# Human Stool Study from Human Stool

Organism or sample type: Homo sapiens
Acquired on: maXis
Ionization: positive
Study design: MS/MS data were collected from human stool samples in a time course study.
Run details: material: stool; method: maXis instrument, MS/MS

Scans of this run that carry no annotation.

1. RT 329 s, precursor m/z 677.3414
120.081 55
129.101 78
168.104 51
172.112 37
180.100 100
183.151 48
185.093 37
196.093 40
211.147 35
217.133 34
229.156 39
245.129 46
257.159 41
273.163 39
291.166 45
303.167 35
324.105 73
338.123 37
343.161 49
375.150 33
473.273 34
482.222 39
484.284 57
500.240 31
518.249 43
522.221 63
532.265 52
609.368 45

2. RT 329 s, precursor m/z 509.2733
108.080 16
109.100 14
129.103 19
144.078 37
150.086 14
162.091 17
166.083 28
168.101 44
180.099 100
182.068 15
203.095 21
206.079 48
217.098 14
233.163 13
238.107 16
289.143 13
293.187 14
303.174 15
325.233 13
343.166 14
345.189 16
351.164 13
389.264 14
403.163 12
414.347 15
468.256 14
502.233 14
504.276 12

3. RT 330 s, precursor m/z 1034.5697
129.103 47
147.119 20
173.129 100
180.099 54
186.124 22
201.123 28
204.092 22
227.105 27
245.130 27
261.157 27
327.175 23
344.201 20
423.215 38
473.266 30
474.270 21
551.325 25
587.302 32
594.335 33
595.351 26
642.366 31
667.375 26
686.380 23
715.898 25
716.407 22
729.931 31
970.564 20
984.550 30
984.788 20

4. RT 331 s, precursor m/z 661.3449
126.098 47
129.104 50
166.086 57
170.079 32
180.102 100
196.092 38
206.082 39
212.095 32
215.147 34
267.099 39
280.084 44
289.156 40
291.130 35
295.165 60
303.199 41
309.130 42
325.118 41
355.182 34
411.174 32
415.192 38
432.206 34
434.202 36
458.224 34
500.233 41
501.245 39
518.243 48
519.236 42
536.254 34

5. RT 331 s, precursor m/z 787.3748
110.073 10
120.082 26
126.092 15
129.098 15
150.092 11
159.087 11
166.086 17
168.101 76
180.102 26
185.123 10
194.111 10
198.062 12
217.136 13
227.105 10
240.128 10
263.143 10
275.175 47
293.186 100
294.191 18
313.163 10
340.184 10
343.165 10
349.087 13
357.183 11
473.284 11
593.340 10
595.340 10
611.355 14

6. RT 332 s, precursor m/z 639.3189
120.082 28
166.087 13
168.102 12
180.102 59
229.134 15
282.035 13
289.150 13
291.166 16
295.164 28
305.185 17
317.141 13
331.165 15
343.163 57
344.172 100
345.176 32
466.237 15
468.242 33
469.250 17
470.257 29
500.229 14
512.237 31
514.237 22
516.241 18
517.206 17
593.328 19
595.352 13
637.320 22
639.327 23

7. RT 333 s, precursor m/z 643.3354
126.088 26
180.102 86
292.114 45
295.166 22
303.168 48
344.174 32
345.172 37
347.161 21
360.145 20
377.169 52
378.171 24
399.196 29
417.199 26
466.233 100
466.295 21
467.235 27
468.241 20
482.229 20
484.245 47
485.225 20
502.256 59
503.251 38
518.236 21
591.315 47
592.316 20
609.330 31
610.342 24
640.338 24

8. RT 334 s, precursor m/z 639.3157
120.080 31
166.088 19
180.101 100
210.110 16
244.095 17
285.160 18
295.167 19
302.158 18
303.177 21
305.116 18
316.171 19
343.165 56
344.173 87
345.179 31
346.184 19
359.159 32
393.164 16
433.191 18
466.235 18
467.234 19
468.256 17
469.257 33
470.261 22
513.278 16
518.249 19
595.346 16
637.325 36
639.323 37

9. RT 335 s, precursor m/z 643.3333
166.086 25
180.101 100
301.156 30
303.169 68
304.166 27
315.173 28
344.168 23
347.164 33
365.165 36
376.155 23
377.173 47
378.169 22
393.173 26
415.182 27
466.238 44
467.239 25
468.246 25
482.235 23
484.243 88
485.240 33
500.242 50
502.258 47
503.250 28
518.246 59
591.320 26
609.325 28
627.329 22
641.336 27

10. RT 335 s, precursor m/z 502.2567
126.092 52
129.101 23
137.099 25
152.074 28
166.082 38
168.103 72
180.104 100
181.106 23
193.123 20
194.083 46
234.081 28
271.103 23
273.116 23
287.141 23
301.155 36
303.167 39
307.141 30
331.135 27
340.149 21
343.169 39
345.143 65
345.173 24
346.148 25
347.159 23
360.156 22
361.139 33
375.160 64
468.255 23

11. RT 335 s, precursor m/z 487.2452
108.081 16
124.075 27
126.091 15
134.062 16
136.076 19
150.094 16
151.097 20
153.054 54
159.090 17
159.112 22
165.054 16
168.102 100
180.103 42
188.144 20
195.065 26
195.111 24
234.136 15
240.134 16
250.105 19
273.148 19
274.142 32
285.120 17
293.183 25
330.090 21
331.160 29
345.152 21
359.162 39
360.164 22

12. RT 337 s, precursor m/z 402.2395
108.084 37
109.099 24
120.083 22
126.092 57
136.075 23
148.081 27
148.118 24
150.087 23
162.073 25
162.091 22
166.089 83
167.093 23
168.102 25
175.126 35
178.089 24
180.101 100
181.107 35
195.112 21
225.153 24
234.117 19
259.146 73
341.183 23
342.185 21
345.186 20
386.210 41
387.215 23
388.221 25
389.215 22

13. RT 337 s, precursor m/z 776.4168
110.074 7
120.082 7
126.092 7
129.104 18
136.075 8
150.053 9
164.079 9
168.104 10
180.102 26
182.083 8
217.118 7
226.120 7
301.155 8
343.169 49
344.174 100
345.181 26
354.171 8
466.219 8
468.246 7
469.259 41
469.315 8
470.263 25
474.223 17
482.228 9
508.255 8
593.340 7
595.361 10
773.407 9

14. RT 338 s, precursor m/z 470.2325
180.102 15
345.146 100
346.150 19
347.158 5

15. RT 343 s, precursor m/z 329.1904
52.030 10
106.073 10
124.079 12
132.104 17
137.090 10
148.076 27
149.077 11
150.049 10
150.098 10
153.069 10
164.071 11
166.091 13
168.094 10
170.092 10
176.118 11
176.944 12
177.148 11
178.046 10
178.133 10
180.106 13
181.105 16
182.039 11
204.105 16
206.122 18
225.250 10
237.106 10
317.182 11
329.191 100

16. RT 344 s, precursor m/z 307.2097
105.072 4
108.083 5
122.100 87
123.103 7
126.095 5
136.116 5
164.110 19
165.095 3
180.105 4
182.122 100
183.126 14
247.186 15

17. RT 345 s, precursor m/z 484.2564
108.047 4
108.088 4
110.076 4
126.095 8
148.082 5
152.073 8
164.077 5
168.107 8
178.091 5
180.105 16
196.101 5
197.131 5
199.120 4
211.122 4
253.141 7
270.148 4
271.149 17
272.156 5
299.146 8
301.161 4
329.158 4
330.169 7
331.172 37
332.177 11
341.155 5
358.160 11
359.169 100
360.172 22

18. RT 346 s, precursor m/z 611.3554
124.080 5
126.095 3
166.089 3
168.104 4
180.105 100
181.109 21
182.118 4
287.144 3
288.146 3
301.161 6
303.177 42
304.179 8
305.188 6
317.155 13
318.160 5
319.170 17
344.179 4
345.185 3
347.169 5
468.256 8
469.259 4
470.273 6
484.255 7
486.270 4
593.348 5
595.349 5
609.341 5
611.354 6

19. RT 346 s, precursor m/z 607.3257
124.079 6
126.095 4
164.071 4
180.105 100
181.109 10
182.085 4
301.158 5
303.176 48
304.178 11
315.138 6
317.156 12
319.173 5
330.104 5
347.170 4
357.186 3
466.240 4
482.154 3
482.247 5
483.248 3
593.349 4

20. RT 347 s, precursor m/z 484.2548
110.069 8
122.096 7
126.095 8
152.073 9
166.089 8
168.106 16
169.108 7
180.107 21
181.107 6
233.115 6
253.134 8
271.146 13
272.150 7
281.133 7
283.147 7
299.141 7
303.171 7
330.164 7
331.173 46
332.173 14
341.160 9
344.183 7
345.186 8
358.157 9
359.167 100
360.172 31
370.163 6
468.266 6

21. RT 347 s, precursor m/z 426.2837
117.071 16
122.096 15
124.074 13
126.095 11
143.091 10
147.120 12
164.072 26
168.105 24
178.089 12
180.107 31
190.089 53
192.101 14
196.103 15
202.090 10
228.107 11
272.157 14
283.169 11
289.162 10
300.189 26
301.143 12
301.197 100
302.207 28
345.186 10
350.184 11
351.178 58
351.241 11
352.177 16
426.286 47

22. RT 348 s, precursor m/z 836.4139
126.094 4
129.103 3
180.102 9
245.133 4
275.173 3
285.143 3
289.151 3
291.176 3
293.188 4
299.145 3
301.157 4
320.142 3
343.169 3
357.148 4
375.163 7
439.190 3
468.248 4
471.270 5
500.239 4
564.269 3
585.260 3
593.329 4
595.348 6
596.347 5
711.328 10
712.322 6
834.401 3
836.413 100

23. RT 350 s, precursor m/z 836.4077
116.072 5
120.081 10
152.071 4
159.092 5
168.101 7
180.102 19
198.116 4
229.148 4
244.129 5
289.156 4
293.183 8
303.164 8
347.168 5
365.144 4
375.159 11
406.183 5
420.223 4
431.289 5
439.187 11
454.197 5
470.264 7
540.208 6
545.292 4
595.348 13
663.390 5
711.323 11
833.471 6
836.409 100

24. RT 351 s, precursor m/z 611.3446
124.076 4
164.069 4
168.106 7
180.102 100
181.105 17
182.078 4
287.140 8
301.156 6
303.170 45
304.172 11
305.187 7
317.150 8
319.167 22
320.168 4
343.165 5
344.171 4
347.159 4
359.196 7
361.176 6
468.248 9
484.268 9
485.253 7
485.291 4
486.264 12
591.330 4
593.339 6
609.366 5
611.347 6

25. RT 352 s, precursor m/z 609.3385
124.077 7
164.071 3
166.086 3
168.100 4
180.102 100
181.105 11
182.082 6
287.141 3
301.156 9
303.172 41
304.176 9
305.182 5
317.148 6
319.165 8
343.167 5
344.177 4
359.197 12
360.200 5
466.228 4
468.250 7
484.281 22
485.283 8
486.264 4

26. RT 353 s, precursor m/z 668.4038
126.088 19
164.074 18
166.088 23
168.105 43
180.101 100
181.108 28
216.103 67
233.130 62
233.164 23
234.127 19
273.161 18
316.212 20
334.217 22
335.190 19
345.183 19
358.213 71
359.078 22
359.223 35
376.224 51
377.220 21
383.202 22
468.246 26
470.268 30
508.286 40
595.360 24
596.352 19
650.397 58
651.397 39

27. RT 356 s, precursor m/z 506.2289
126.093 40
152.046 23
164.075 23
166.088 28
167.087 25
168.103 69
180.103 100
188.073 23
191.109 23
197.130 26
202.086 44
210.112 23
213.164 25
216.065 44
219.132 22
220.065 30
256.112 25
265.169 25
274.127 28
293.089 23
313.116 30
313.153 27
325.154 28
337.156 27
345.186 23
361.123 31
470.258 23
498.240 23

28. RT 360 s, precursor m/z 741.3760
120.083 16
159.093 16
168.101 30
180.103 74
229.162 21
250.112 42
252.124 85
262.110 58
263.112 24
277.157 16
278.104 24
293.192 24
294.186 17
303.171 51
305.190 20
306.098 21
323.125 68
324.110 100
325.106 23
359.203 17
377.208 56
383.208 18
387.197 18
448.208 22
469.255 20
470.271 47
595.357 30
596.354 24

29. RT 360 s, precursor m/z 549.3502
299.179 53
300.187 100
301.193 38
302.196 7
424.265 30
425.271 24
426.279 22
427.282 6
549.351 47

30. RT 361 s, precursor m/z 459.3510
108.084 65
126.095 58
136.076 26
151.041 28
151.076 28
152.102 35
163.147 28
164.073 45
166.087 38
168.101 83
169.106 28
177.166 74
180.104 60
195.110 29
223.165 41
265.127 31
293.181 27
297.225 37
304.200 26
315.233 100
316.240 32
333.244 69
343.167 39
345.179 36
357.139 29
442.306 36
444.310 26
459.350 39

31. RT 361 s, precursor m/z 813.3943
120.084 25
129.105 41
130.095 24
180.102 65
181.106 60
186.088 24
229.150 30
247.038 46
249.036 28
250.111 23
282.118 25
291.175 25
300.132 28
301.157 36
303.175 30
344.164 32
419.201 24
431.236 38
464.219 23
508.237 35
509.246 27
548.733 25
593.338 22
595.353 78
596.410 29
656.266 22
793.391 23
813.395 100

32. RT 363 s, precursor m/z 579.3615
126.092 5
159.097 4
168.104 10
180.104 14
255.151 22
256.157 5
285.162 4
288.140 4
299.180 15
300.186 21
301.158 4
301.190 6
315.170 7
329.191 42
330.193 11
331.200 4
394.212 4
422.250 100
423.253 39
424.264 20
425.270 8
436.178 5
440.245 6
454.274 8
455.283 25
456.287 10
547.335 34
548.338 17

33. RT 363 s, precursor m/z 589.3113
126.092 5
180.105 3
297.127 48
298.131 8
299.143 31
300.145 6
404.203 3
464.225 100
465.229 33
466.241 71
467.245 19
468.252 3
589.311 24

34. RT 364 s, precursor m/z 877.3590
150.092 13
180.103 16
229.151 7
275.179 51
276.179 13
293.191 13
315.171 7
392.200 7
412.170 10
456.160 12
468.256 17
469.259 7
559.301 12
585.173 7
586.184 6
587.302 10
589.307 9
593.338 20
594.345 7
595.353 8
684.380 22
685.389 12
700.390 9
701.385 8
748.349 26
749.351 8
752.280 8
877.359 100

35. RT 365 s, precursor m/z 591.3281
166.093 3
180.104 7
297.129 19
298.131 5
299.144 48
300.144 6
301.157 4
344.177 5
345.186 12
406.220 3
407.223 3
464.225 43
465.230 18
466.242 100
467.245 35
468.250 12
470.272 16
589.310 9
591.328 24

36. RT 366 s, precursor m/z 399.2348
107.051 22
108.083 21
126.093 3
150.093 20
166.089 5
168.105 100
169.107 9
180.103 3
214.128 4
233.167 5
274.149 12
275.180 10
293.190 11

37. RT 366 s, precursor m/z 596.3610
120.078 4
126.093 4
166.088 7
180.104 19
289.159 3
301.155 4
303.175 6
343.170 4
344.179 5
345.185 69
346.190 17
467.251 3
468.250 10
470.273 100
471.276 27
472.275 9
593.338 4
594.340 5
596.361 16

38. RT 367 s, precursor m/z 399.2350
107.051 29
108.054 3
108.083 23
126.094 4
150.094 19
166.089 4
168.105 100
169.107 11
214.126 5
233.168 5
274.147 15
275.179 6
293.189 12

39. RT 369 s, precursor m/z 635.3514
120.082 11
129.104 22
133.088 11
148.077 22
168.105 12
180.106 97
181.109 14
202.084 50
204.065 24
205.065 11
206.077 13
303.173 37
305.163 14
327.173 36
329.152 19
330.157 12
331.167 100
332.169 19
343.169 33
344.181 19
345.064 14
345.149 14
357.149 22
466.238 11
468.265 12
470.270 11
633.339 12
635.343 15

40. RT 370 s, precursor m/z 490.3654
121.067 8
147.120 4
161.099 5
161.136 22
162.139 3
165.094 6
178.125 5
255.216 17
256.219 3
273.227 54
274.230 9
383.302 28
384.305 8
412.330 30
413.331 8
430.341 100
431.344 27
432.347 4
472.352 11
473.355 5
490.363 41

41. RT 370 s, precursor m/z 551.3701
122.099 4
126.094 8
136.114 3
166.090 3
168.107 4
180.106 8
255.193 3
299.180 46
300.188 100
301.195 82
302.199 13
303.174 4
424.266 14
425.275 21
426.283 90
427.284 28
428.285 3
549.350 27
551.369 47

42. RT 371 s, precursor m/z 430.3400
108.078 14
115.052 17
125.076 13
126.094 16
139.109 15
144.083 14
146.028 64
147.124 15
166.087 21
167.094 13
168.106 27
180.106 100
181.106 14
227.124 14
258.125 13
261.130 16
268.169 13
273.222 15
275.180 13
300.131 14
304.128 17
341.069 13
345.191 22
371.211 19
412.326 26
414.349 77
415.352 20
428.279 30

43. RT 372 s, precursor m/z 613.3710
166.089 3
168.106 4
180.105 100
181.108 12
287.144 4
303.177 14
304.181 4
305.190 5
319.165 3
361.182 4
468.257 8
486.268 4
611.361 3

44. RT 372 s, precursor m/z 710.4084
110.074 11
129.104 14
136.079 17
168.106 20
180.105 100
185.134 12
206.085 14
231.121 12
291.171 11
292.119 11
303.174 10
305.192 15
343.168 68
344.176 11
404.223 56
415.185 12
431.182 12
468.251 26
469.265 12
551.295 11
583.297 13
584.305 14
585.316 55
586.324 25
593.339 17
595.360 11
708.400 18
710.408 24

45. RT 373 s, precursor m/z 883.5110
120.083 5
180.105 9
305.184 4
343.171 9
344.172 3
465.231 3
466.241 28
467.248 11
468.254 15
469.260 6
470.269 3
589.312 6
591.327 100
592.330 38
593.340 18
594.349 4
595.361 5
633.337 5
634.348 3
635.346 4
758.424 11
759.429 7
760.443 8
761.436 5
881.489 7
883.511 36

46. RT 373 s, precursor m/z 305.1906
52.991 7
83.928 7
108.081 14
110.099 13
120.081 19
121.092 10
122.099 15
126.093 28
136.079 17
138.092 21
144.088 8
148.082 10
152.039 8
164.073 10
164.098 8
168.065 8
180.104 100
180.152 7
181.108 18
182.092 7
182.118 8
182.175 7
186.129 11
211.157 7
237.144 7
245.167 10
253.054 8
287.135 11

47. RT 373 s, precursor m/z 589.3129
180.106 6
297.128 42
298.133 8
299.142 6
404.199 3
420.235 4
463.217 3
464.225 100
465.228 35
466.238 15
467.246 4
589.312 20

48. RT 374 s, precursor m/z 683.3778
126.092 7
168.102 12
176.110 8
180.102 13
194.119 36
204.104 21
220.100 10
222.113 6
232.102 10
248.095 8
250.110 15
266.106 100
267.112 14
268.121 25
293.193 12
303.174 38
304.180 7
319.206 20
329.182 7
333.189 11
357.182 8
391.193 20
393.209 8
470.271 8
589.340 7
595.362 10
631.358 10
681.357 11

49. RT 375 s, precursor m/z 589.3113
126.094 4
180.104 7
297.128 43
298.131 13
299.143 6
404.198 4
462.209 6
463.215 5
464.226 100
465.228 30
466.235 12
467.239 3
589.306 18

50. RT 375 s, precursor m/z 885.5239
180.106 7
343.171 14
344.174 3
456.252 3
466.241 11
467.245 5
468.255 15
469.260 6
470.257 3
581.343 2
589.308 3
591.326 36
592.328 13
593.343 16
594.343 7
595.352 4
633.337 4
634.341 3
635.358 3
758.420 4
759.422 5
760.437 13
761.444 10
762.441 3
881.481 3
882.488 3
883.508 28
885.524 100

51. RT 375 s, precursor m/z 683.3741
120.085 9
126.093 20
168.101 6
180.103 32
194.121 44
195.123 6
204.106 32
205.104 6
220.099 17
232.100 8
250.111 21
266.106 100
267.111 9
268.119 21
275.175 6
293.187 15
303.175 30
304.175 14
319.205 18
320.206 6
333.181 5
345.184 11
353.228 6
378.173 6
391.190 19
392.218 11
470.265 10
595.360 11
